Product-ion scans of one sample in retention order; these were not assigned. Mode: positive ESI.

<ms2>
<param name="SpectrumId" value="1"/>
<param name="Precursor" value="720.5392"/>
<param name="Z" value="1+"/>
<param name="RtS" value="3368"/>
<mz>579.524 578.520 185.076 184.073</mz>
<h>346 49 127 999</h>
</ms2>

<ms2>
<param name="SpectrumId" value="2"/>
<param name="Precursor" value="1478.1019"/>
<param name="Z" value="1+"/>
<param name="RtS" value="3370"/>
<mz>1419.090 943.665 801.898 800.799 786.778 774.682 760.695 746.824 745.652 744.703 734.720 733.647 732.705 719.613 718.651 717.258 706.710 692.642</mz>
<h>51 120 41 52 244 155 737 65 90 83 68 58 141 50 999 48 69 358</h>
</ms2>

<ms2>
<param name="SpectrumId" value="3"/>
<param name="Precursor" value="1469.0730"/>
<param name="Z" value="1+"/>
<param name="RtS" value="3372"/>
<mz>752.654 751.686 750.649 749.977 736.552 735.692 719.531 718.684 611.607 578.651 577.562 391.180 390.191 387.279</mz>
<h>999 109 56 44 67 122 60 337 881 236 440 66 49 58</h>
</ms2>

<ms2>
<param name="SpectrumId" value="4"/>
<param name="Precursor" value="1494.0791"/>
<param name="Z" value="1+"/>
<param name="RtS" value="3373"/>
<mz>1435.199 944.680 943.782 787.810 776.686 775.720 774.664 762.706 761.679 760.627 748.636 747.719 734.616 733.663 732.659 718.652 707.731 577.653 390.366</mz>
<h>106 104 107 65 267 73 131 107 311 999 175 55 921 478 222 58 63 104 56</h>
</ms2>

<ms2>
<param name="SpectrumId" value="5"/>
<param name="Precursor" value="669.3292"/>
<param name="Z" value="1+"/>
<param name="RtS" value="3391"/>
<mz>652.282 650.951 340.014 295.269 277.246</mz>
<h>846 78 354 999 114</h>
</ms2>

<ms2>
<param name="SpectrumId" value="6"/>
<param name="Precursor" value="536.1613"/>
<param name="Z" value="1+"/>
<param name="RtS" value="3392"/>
<mz>415.036 359.028 344.975 341.017 326.965 299.061 281.050 223.063 221.084 149.045 147.065</mz>
<h>303 66 144 146 180 442 999 88 134 381 227</h>
</ms2>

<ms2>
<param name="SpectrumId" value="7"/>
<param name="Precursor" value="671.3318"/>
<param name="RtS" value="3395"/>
<mz>654.354 653.659 652.587 342.051 340.989 340.050 297.296 296.255 295.306 277.320</mz>
<h>999 232 77 269 103 107 316 339 851 107</h>
</ms2>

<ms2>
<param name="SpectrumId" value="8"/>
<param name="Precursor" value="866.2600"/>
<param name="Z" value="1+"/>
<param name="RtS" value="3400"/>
<mz>831.168 817.164 816.022 681.645 579.252 578.251 505.147 504.168 503.128 447.163 446.165 445.165 431.123 430.214 429.125 373.129 372.120 371.085 357.089 356.073 355.092 281.054</mz>
<h>264 999 126 82 112 80 166 83 102 113 67 95 113 65 76 83 75 93 367 278 519 72</h>
</ms2>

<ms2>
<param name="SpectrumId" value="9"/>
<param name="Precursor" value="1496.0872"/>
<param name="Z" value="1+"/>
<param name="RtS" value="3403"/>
<mz>770.641 769.756 768.961 762.722 761.638 752.762 751.717 750.694 748.757 746.699 745.677 744.756 736.663 735.740 728.674 727.621 629.682 628.758 627.698 605.724 604.584 603.673</mz>
<h>999 591 291 286 579 231 360 319 904 239 530 276 247 360 185 310 288 651 358 292 646 422</h>
</ms2>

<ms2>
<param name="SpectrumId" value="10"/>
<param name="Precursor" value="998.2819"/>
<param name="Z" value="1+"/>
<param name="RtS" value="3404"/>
<mz>980.914 963.265 962.393 946.804 741.128 725.215 651.228 519.185 503.117 502.116 445.175 429.067 415.105 371.184 355.044 340.962 281.082 266.995</mz>
<h>73 999 277 58 47 49 40 90 835 53 190 853 47 277 561 204 327 99</h>
</ms2>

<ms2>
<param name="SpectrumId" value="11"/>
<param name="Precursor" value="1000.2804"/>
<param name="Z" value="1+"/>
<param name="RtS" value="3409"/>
<mz>982.833 965.231 964.171 505.145 504.210 503.191 502.487 446.392 445.148 431.132 430.193 429.112 373.143 371.084 357.134 356.139 355.056 342.924 342.042 341.053 283.013 281.002</mz>
<h>98 999 196 344 226 323 77 103 103 214 290 360 79 94 176 116 596 116 90 97 107 302</h>
</ms2>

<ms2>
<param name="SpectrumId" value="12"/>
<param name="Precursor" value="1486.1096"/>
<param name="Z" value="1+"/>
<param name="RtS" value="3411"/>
<mz>951.739 901.659 809.654 783.767 782.723 769.763 768.637 733.728 719.675 718.618 628.586 627.713 578.543 577.573 341.254</mz>
<h>72 60 57 128 127 835 999 125 561 819 241 210 213 181 56</h>
</ms2>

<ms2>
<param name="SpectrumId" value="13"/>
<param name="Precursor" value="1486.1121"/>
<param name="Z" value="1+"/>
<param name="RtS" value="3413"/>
<mz>951.753 782.520 768.617 766.979 732.691 718.650 627.578 577.564</mz>
<h>59 47 999 42 63 679 294 195</h>
</ms2>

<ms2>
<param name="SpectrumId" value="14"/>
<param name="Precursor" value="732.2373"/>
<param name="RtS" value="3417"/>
<mz>683.164 591.576 577.582 237.031 183.987</mz>
<h>999 247 161 82 716</h>
</ms2>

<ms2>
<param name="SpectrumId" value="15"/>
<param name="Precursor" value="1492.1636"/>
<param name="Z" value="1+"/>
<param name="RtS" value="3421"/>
<mz>1433.158 957.746 901.703 788.682 774.674 732.698 718.668</mz>
<h>55 91 48 154 999 121 873</h>
</ms2>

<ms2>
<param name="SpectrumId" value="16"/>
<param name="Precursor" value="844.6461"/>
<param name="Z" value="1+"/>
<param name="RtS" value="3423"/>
<mz>826.821 786.749 785.634 703.646 659.697 462.420 183.990</mz>
<h>68 141 153 140 999 45 49</h>
</ms2>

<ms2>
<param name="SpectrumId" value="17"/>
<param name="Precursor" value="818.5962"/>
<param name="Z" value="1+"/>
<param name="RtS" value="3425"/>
<mz>775.562 774.595 759.577 758.586 677.609 676.581 633.621 550.385 183.951</mz>
<h>114 71 489 63 146 67 233 136 999</h>
</ms2>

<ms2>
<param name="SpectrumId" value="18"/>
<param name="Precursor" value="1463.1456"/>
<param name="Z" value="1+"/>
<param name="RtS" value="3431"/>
<mz>1405.125 927.648 903.694 758.631 746.649 745.637 744.651 734.674 721.595 720.655 719.785 718.690</mz>
<h>54 87 49 137 66 134 698 103 48 999 121 64</h>
</ms2>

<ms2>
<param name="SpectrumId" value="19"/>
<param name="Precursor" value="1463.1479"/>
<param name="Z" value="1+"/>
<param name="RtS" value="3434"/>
<mz>1404.217 928.770 927.791 902.807 901.703 759.682 758.710 745.699 744.714 743.879 742.686 733.812 732.724 719.668 718.650</mz>
<h>107 77 51 81 55 147 139 999 976 67 49 112 116 920 954</h>
</ms2>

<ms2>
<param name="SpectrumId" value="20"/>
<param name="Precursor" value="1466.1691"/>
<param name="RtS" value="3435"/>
<mz>1407.177 929.757 928.768 904.739 903.711 760.718 759.714 758.707 746.677 745.708 744.709 736.738 735.708 734.730 722.681 721.705 720.696</mz>
<h>102 90 89 49 44 123 139 66 637 631 362 57 127 87 506 999 866</h>
</ms2>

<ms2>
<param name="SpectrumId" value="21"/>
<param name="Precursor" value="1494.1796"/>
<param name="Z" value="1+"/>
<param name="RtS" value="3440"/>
<mz>1435.147 957.695 903.709 788.684 775.656 774.655 748.687 747.693 746.704 734.771 720.660 719.794</mz>
<h>70 120 41 156 51 764 126 161 125 125 999 61</h>
</ms2>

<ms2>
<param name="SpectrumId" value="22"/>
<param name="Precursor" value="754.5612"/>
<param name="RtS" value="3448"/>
<mz>711.492 613.511 591.533 391.310 390.307 389.304 366.266 365.264 364.261 267.287 266.283 164.008 120.966 95.085</mz>
<h>75 148 118 705 999 515 78 170 133 56 62 163 54 40</h>
</ms2>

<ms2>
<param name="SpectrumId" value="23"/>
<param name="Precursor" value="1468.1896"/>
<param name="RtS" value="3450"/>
<mz>1409.146 931.721 930.739 929.770 905.662 904.741 762.685 761.663 760.714 748.646 747.644 746.672 746.009 736.647 735.628 734.626 722.648 721.660 720.695</mz>
<h>137 61 85 47 70 85 94 159 88 602 999 540 47 77 150 93 482 892 547</h>
</ms2>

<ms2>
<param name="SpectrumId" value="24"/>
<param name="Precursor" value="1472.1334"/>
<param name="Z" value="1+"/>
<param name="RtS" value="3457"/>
<mz>1436.234 1411.052 1314.059 1202.134 1017.871 931.841 901.881 820.520 796.687 770.720 769.795 752.824 750.820 749.864 748.859 740.640 725.807 724.708 721.565 720.805 707.715 629.699</mz>
<h>286 339 265 231 199 254 325 285 669 524 639 344 999 656 482 303 221 248 247 587 188 405</h>
</ms2>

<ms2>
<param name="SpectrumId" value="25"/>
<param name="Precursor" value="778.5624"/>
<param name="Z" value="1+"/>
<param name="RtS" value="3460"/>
<mz>760.597 759.601 464.364 394.279 393.292 392.328 390.305 389.355 387.309 386.313 385.286</mz>
<h>317 233 41 348 999 840 622 268 153 360 217</h>
</ms2>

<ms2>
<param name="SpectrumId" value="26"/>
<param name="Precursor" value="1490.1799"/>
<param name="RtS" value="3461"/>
<mz>1431.125 929.756 927.703 760.688 758.663 746.633 744.649</mz>
<h>46 40 75 111 121 999 612</h>
</ms2>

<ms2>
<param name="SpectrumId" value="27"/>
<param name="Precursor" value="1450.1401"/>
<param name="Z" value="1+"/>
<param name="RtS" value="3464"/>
<mz>748.717 747.746 746.723</mz>
<h>658 999 654</h>
</ms2>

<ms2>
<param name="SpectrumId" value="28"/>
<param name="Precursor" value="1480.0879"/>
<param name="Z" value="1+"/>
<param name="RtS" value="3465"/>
<mz>1480.097 1421.287 929.803 917.577 903.867 778.745 777.662 776.633 774.797 762.781 761.833 760.728 748.780 747.744 746.692 734.714 733.719 732.738 720.712 719.706 392.395</mz>
<h>105 97 41 128 42 170 140 107 64 71 100 430 280 472 999 657 192 141 341 60 74</h>
</ms2>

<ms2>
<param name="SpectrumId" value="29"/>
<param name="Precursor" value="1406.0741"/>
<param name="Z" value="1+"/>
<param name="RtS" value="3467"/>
<mz>926.842 925.861 924.826 704.580 703.601 702.607 685.603 563.656 562.586 561.569 366.270 365.254 364.264 340.287 339.270</mz>
<h>297 252 82 558 999 588 48 76 139 100 54 218 368 97 154</h>
</ms2>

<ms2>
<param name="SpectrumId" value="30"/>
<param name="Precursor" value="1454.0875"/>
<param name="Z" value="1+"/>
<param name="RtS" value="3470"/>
<mz>974.801 924.828 752.554 702.563 611.541 561.536 389.274 364.260</mz>
<h>136 97 999 293 94 53 126 234</h>
</ms2>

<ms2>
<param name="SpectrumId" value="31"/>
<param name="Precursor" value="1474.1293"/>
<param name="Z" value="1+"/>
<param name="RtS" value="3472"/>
<mz>1456.477 1214.128 1191.793 1135.757 1132.710 993.831 897.636 849.381 796.706 772.610 771.600 770.546 746.759 744.809 711.527 704.399 703.273 631.633 630.604 629.731 573.276</mz>
<h>106 96 65 57 46 41 49 52 80 208 618 387 103 52 42 85 214 360 999 483 59</h>
</ms2>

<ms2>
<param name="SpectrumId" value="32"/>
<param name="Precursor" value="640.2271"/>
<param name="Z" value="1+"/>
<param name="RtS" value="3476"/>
<mz>459.163 385.118 371.106 355.091 311.100 237.069</mz>
<h>41 59 123 41 140 999</h>
</ms2>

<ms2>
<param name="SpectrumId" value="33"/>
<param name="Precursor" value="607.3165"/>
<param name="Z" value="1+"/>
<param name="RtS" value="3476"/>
<mz>607.320 551.258 550.254 495.195 494.193 400.151 362.099 361.096 344.088 343.085 336.179 335.176 299.130 298.128 297.124 281.119 280.117 279.113 242.065 241.062 224.055 223.051</mz>
<h>999 48 48 65 66 41 42 40 67 50 62 42 40 103 99 191 546 515 45 56 76 105</h>
</ms2>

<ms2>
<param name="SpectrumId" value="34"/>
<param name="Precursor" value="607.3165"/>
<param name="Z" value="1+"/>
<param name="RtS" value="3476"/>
<mz>551.294 550.320 495.264 494.264 493.281 438.191 400.166 354.204 353.195 344.126 343.119 336.206 335.229 298.106 297.134 281.130 280.116 279.117 242.038 241.036 224.034 223.006</mz>
<h>343 732 270 707 210 146 168 181 139 156 155 366 242 338 337 219 990 999 239 370 163 251</h>
</ms2>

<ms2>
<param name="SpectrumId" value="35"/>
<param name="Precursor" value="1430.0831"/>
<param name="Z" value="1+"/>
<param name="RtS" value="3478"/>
<mz>950.762 728.551 702.537 587.566 561.573 390.268 364.234 339.272</mz>
<h>437 999 603 151 94 344 178 176</h>
</ms2>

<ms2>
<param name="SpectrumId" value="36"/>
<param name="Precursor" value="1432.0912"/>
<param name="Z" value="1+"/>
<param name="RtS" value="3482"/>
<mz>952.985 951.959 950.963 730.639 729.667 728.701 727.864 704.625 703.676 702.642 588.644 587.627 563.630 562.701 561.737 392.406 391.294 390.295 365.309 364.293 340.281 339.311</mz>
<h>447 390 141 600 999 784 63 508 579 390 145 118 294 91 62 75 284 520 109 215 124 230</h>
</ms2>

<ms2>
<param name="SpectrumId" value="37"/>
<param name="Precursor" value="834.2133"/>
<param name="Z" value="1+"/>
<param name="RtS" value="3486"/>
<mz>651.534 629.549 184.073 146.981</mz>
<h>166 47 999 124</h>
</ms2>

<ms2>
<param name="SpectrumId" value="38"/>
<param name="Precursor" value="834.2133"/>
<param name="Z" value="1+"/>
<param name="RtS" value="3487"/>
<mz>817.171 775.643 774.754 747.612 651.629 649.659 183.988</mz>
<h>227 999 137 55 310 44 207</h>
</ms2>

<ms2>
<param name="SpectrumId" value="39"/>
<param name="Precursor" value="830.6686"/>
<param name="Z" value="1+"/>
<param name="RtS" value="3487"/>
<mz>813.753 812.683 802.836 788.679 787.679 773.442 772.662 771.598 770.834 757.620 743.296 707.648 689.726 647.552 645.643 631.673 631.045 609.172 490.528 382.313 184.072</mz>
<h>88 175 52 64 305 58 294 813 70 50 43 60 404 50 999 859 180 45 65 73 556</h>
</ms2>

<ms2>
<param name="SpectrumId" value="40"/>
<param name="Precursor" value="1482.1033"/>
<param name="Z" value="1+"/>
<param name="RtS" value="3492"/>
<mz>1423.103 945.828 776.664 764.702 763.624 762.672 761.845 753.666 748.751 747.746 746.724 736.665 735.662 734.640 721.666 720.652 719.640 718.610</mz>
<h>108 92 181 50 94 696 100 55 122 157 115 95 208 208 48 999 93 48</h>
</ms2>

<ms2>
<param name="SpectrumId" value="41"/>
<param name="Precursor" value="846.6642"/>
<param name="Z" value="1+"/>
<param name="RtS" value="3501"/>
<mz>828.661 788.645 787.578 786.594 705.561 661.636 183.973</mz>
<h>53 999 694 112 157 286 328</h>
</ms2>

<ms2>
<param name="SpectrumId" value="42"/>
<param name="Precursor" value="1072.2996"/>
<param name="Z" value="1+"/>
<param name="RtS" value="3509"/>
<mz>1038.283 1037.559 1036.778 578.170 577.171 504.158 503.133 446.164 445.183 430.103 429.071 372.174 371.143 356.112 355.058 342.061 341.065 282.002 281.003 266.944 250.730</mz>
<h>999 198 149 112 112 256 395 119 125 329 514 46 162 330 684 74 168 55 222 73 64</h>
</ms2>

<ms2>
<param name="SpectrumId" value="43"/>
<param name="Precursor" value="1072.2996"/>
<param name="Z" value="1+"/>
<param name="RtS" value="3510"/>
<mz>1037.356 1036.683 1021.165 1020.235 929.992 799.292 577.145 519.243 503.142 445.240 429.145 415.196 371.142 355.104 341.045 325.048 295.070 281.037 267.055 265.113 250.836</mz>
<h>999 320 50 43 49 44 209 73 404 280 934 72 160 970 208 62 67 302 111 56 58</h>
</ms2>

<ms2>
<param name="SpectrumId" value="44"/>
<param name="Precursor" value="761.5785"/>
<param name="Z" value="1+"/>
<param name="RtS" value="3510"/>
<mz>295.318 294.315 185.076 184.073</mz>
<h>83 202 126 999</h>
</ms2>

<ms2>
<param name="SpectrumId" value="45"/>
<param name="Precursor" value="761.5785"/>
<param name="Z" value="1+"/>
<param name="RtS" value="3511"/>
<mz>296.323 295.307 294.315 184.952 184.007</mz>
<h>46 106 377 92 999</h>
</ms2>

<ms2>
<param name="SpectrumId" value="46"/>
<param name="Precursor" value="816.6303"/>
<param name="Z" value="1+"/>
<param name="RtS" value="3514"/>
<mz>816.640 773.528 757.539 185.976 184.961 183.970</mz>
<h>60 88 103 103 277 999</h>
</ms2>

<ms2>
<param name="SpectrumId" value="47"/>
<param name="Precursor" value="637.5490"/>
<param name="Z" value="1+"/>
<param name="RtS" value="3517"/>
<mz>619.608 581.302 311.311 307.300 305.305 289.270</mz>
<h>269 177 69 999 67 52</h>
</ms2>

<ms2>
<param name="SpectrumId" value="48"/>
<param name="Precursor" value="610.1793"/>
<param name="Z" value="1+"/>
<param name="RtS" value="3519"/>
<mz>415.036 400.983 355.069 299.061 285.009 281.050 266.998 239.094 221.084 149.045 147.065</mz>
<h>102 160 999 102 160 233 157 69 342 121 71</h>
</ms2>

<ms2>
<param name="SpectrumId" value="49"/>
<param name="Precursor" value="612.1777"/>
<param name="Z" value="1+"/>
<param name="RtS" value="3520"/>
<mz>417.033 402.981 401.984 400.983 357.067 356.070 355.069 301.058 299.061 287.006 285.009 283.048 282.051 281.050 268.995 266.998 239.094 223.080 222.084 221.084 149.044 147.065</mz>
<h>134 205 65 67 999 439 661 70 92 117 145 150 89 207 111 146 85 151 115 392 179 107</h>
</ms2>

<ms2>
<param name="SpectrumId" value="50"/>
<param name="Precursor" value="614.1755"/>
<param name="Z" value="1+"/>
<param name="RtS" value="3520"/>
<mz>404.980 403.982 402.981 359.064 358.067 357.066 356.070 287.006 286.009 285.009 283.048 282.051 281.050 268.995 267.998 266.998 223.080 222.085 221.084 151.041 149.044 147.065</mz>
<h>419 294 391 521 443 999 304 712 303 360 624 282 300 704 284 384 651 331 636 323 569 311</h>
</ms2>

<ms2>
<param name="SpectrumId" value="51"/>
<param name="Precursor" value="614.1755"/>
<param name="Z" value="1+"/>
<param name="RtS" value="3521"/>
<mz>581.172 373.128 359.079 358.098 357.134 356.157 355.144 283.057 221.091</mz>
<h>83 49 531 589 999 372 225 59 41</h>
</ms2>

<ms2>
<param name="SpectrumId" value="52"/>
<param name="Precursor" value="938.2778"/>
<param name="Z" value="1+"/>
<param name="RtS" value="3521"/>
<mz>568.600 504.343 429.086 415.034 359.027 355.068 341.017 311.098 308.004 299.060 285.009 281.050 266.998 237.078 225.042 223.063 221.083 207.032 149.044 147.065</mz>
<h>45 51 113 71 260 999 551 44 42 142 254 350 261 665 100 108 65 53 126 76</h>
</ms2>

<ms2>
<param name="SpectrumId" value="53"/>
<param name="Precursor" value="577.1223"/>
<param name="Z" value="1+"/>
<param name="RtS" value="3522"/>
<mz>418.994 415.035 400.983 355.068 344.975 326.964 299.061 285.009 281.051 266.999 239.095 225.042 221.084 207.030 149.044 147.065</mz>
<h>114 219 604 565 130 125 290 193 551 213 195 47 999 41 461 321</h>
</ms2>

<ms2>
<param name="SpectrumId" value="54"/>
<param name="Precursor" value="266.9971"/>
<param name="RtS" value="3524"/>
<mz>266.998 250.967 224.978 223.978</mz>
<h>999 59 42 13</h>
</ms2>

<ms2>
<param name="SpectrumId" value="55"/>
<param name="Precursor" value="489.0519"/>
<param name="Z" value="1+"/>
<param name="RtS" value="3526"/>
<mz>418.994 400.983 149.044 147.065</mz>
<h>196 999 140 84</h>
</ms2>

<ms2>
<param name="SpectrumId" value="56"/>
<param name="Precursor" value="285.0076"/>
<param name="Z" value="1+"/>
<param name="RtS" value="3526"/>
<mz>285.009 268.978 266.998 232.986</mz>
<h>925 837 999 112</h>
</ms2>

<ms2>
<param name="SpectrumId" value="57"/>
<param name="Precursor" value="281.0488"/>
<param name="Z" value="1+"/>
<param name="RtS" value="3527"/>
<mz>267.066 265.081 264.222 263.207 246.291 245.196 221.206 184.197 179.057</mz>
<h>45 74 502 999 144 459 40 46 46</h>
</ms2>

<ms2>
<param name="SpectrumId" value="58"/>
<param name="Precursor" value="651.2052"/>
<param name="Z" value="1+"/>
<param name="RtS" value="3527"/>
<mz>633.823 632.717 619.812 615.857 605.561 595.479 591.645 579.762 575.755 570.699 563.202 561.467 559.808 521.421 489.205 429.377 423.660 354.897 341.365 323.309 281.200 221.141</mz>
<h>999 559 64 110 68 107 165 93 105 82 124 104 75 65 160 69 88 109 127 117 141 288</h>
</ms2>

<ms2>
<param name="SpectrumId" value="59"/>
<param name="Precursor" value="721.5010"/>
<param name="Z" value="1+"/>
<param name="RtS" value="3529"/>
<mz>663.566 598.630 597.657 581.629 184.991 183.974</mz>
<h>103 43 48 62 195 999</h>
</ms2>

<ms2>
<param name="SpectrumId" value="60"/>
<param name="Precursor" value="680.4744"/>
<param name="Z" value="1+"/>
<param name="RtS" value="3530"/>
<mz>663.612 662.720 624.606 583.683 539.713 441.354</mz>
<h>999 233 57 121 66 74</h>
</ms2>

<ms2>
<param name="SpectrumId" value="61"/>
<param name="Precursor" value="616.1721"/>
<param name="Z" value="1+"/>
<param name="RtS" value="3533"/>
<mz>406.977 404.979 361.063 360.064 359.065 358.067 357.067 289.002 287.006 285.043 284.047 283.048 270.992 268.995 225.076 224.081 223.080 222.085 221.084 151.041 149.062 149.044</mz>
<h>147 237 284 311 999 492 526 153 236 197 149 241 178 171 160 147 389 132 170 174 129 143</h>
</ms2>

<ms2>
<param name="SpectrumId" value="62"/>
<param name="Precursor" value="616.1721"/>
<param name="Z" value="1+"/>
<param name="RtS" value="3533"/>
<mz>616.175 599.174 583.112 375.083 361.040 360.063 359.033 358.064 357.062 356.050 285.019 283.014 223.113</mz>
<h>345 52 119 58 361 363 999 477 474 84 45 50 41</h>
</ms2>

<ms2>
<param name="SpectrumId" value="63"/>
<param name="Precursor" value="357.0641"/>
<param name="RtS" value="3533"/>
<mz>357.067 341.035 287.006 286.009 285.009 268.995 267.998 266.998</mz>
<h>999 47 786 473 300 725 489 321</h>
</ms2>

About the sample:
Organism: Homo sapiens
Acquired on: LTQ Orbitrap Velos
Study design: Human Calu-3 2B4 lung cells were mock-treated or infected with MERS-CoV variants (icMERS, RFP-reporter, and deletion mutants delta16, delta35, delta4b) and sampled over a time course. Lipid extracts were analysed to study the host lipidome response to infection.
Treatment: MERS-CoV delta16 mutant infection
Time: 3 hours
Material: Calu-3 2B4 cells
Method: lipidomics, positive mode
Project: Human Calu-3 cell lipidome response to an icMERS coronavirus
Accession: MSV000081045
